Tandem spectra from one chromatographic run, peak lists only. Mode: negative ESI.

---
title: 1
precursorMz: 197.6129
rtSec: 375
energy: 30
data:
  91.055: 1.000
  161.717: 0.936
  69.762: 0.803
  55.812: 0.797
  61.415: 0.787

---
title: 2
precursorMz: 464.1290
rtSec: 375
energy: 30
data:
  74.023: 1.000
  402.299: 0.098
  116.072: 0.037

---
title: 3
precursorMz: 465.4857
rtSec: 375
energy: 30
data:
  74.023: 1.000
  403.303: 0.094
  75.026: 0.088

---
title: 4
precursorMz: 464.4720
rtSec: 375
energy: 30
data:
  74.023: 1.000
  402.299: 0.098
  116.072: 0.035

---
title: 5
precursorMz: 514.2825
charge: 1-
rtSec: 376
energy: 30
data:
  514.282: 1.000
  514.463: 0.009
  514.426: 0.007
  514.098: 0.006

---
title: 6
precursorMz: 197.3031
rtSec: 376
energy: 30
data:
  191.947: 1.000
  158.737: 0.951
  51.311: 0.840
  76.160: 0.838
  80.986: 0.815
  193.074: 0.787
  56.323: 0.727

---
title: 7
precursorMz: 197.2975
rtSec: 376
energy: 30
data:
  60.912: 1.000
  127.993: 0.915
  113.860: 0.905
  128.080: 0.898
  65.020: 0.892
  91.889: 0.892
  115.861: 0.869
  150.012: 0.869
  189.860: 0.849
  103.930: 0.841
  115.918: 0.837
  54.980: 0.816
  100.874: 0.802
  91.911: 0.795
  87.869: 0.777
  65.994: 0.768
  58.935: 0.757
  79.919: 0.739
  79.078: 0.734
  84.883: 0.732
  84.871: 0.731
  103.953: 0.729

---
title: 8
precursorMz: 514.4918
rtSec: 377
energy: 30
data:
  57.142: 1.000
  57.145: 0.337
  128.567: 0.297

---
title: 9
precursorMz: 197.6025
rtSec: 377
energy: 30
data:
  124.292: 1.000
  55.099: 0.958
  68.379: 0.912
  58.534: 0.895

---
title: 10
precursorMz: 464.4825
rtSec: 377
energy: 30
data:
  74.023: 1.000
  402.299: 0.088
  116.072: 0.035

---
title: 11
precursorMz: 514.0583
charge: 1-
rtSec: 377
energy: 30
data:
  514.282: 1.000
  514.100: 0.008
  514.460: 0.005
  514.517: 0.005

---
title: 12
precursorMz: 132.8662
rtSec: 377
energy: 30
data:
  132.866: 1.000
  50.795: 0.031
  58.558: 0.030

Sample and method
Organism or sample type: Homo sapiens
Instrument: Thermo Q Exactive Plus Orbitrap
Sample: time: time point 15; material: jejunum lumen supernatant; method: HILIC, negative mode; factor: Time point 15
Project: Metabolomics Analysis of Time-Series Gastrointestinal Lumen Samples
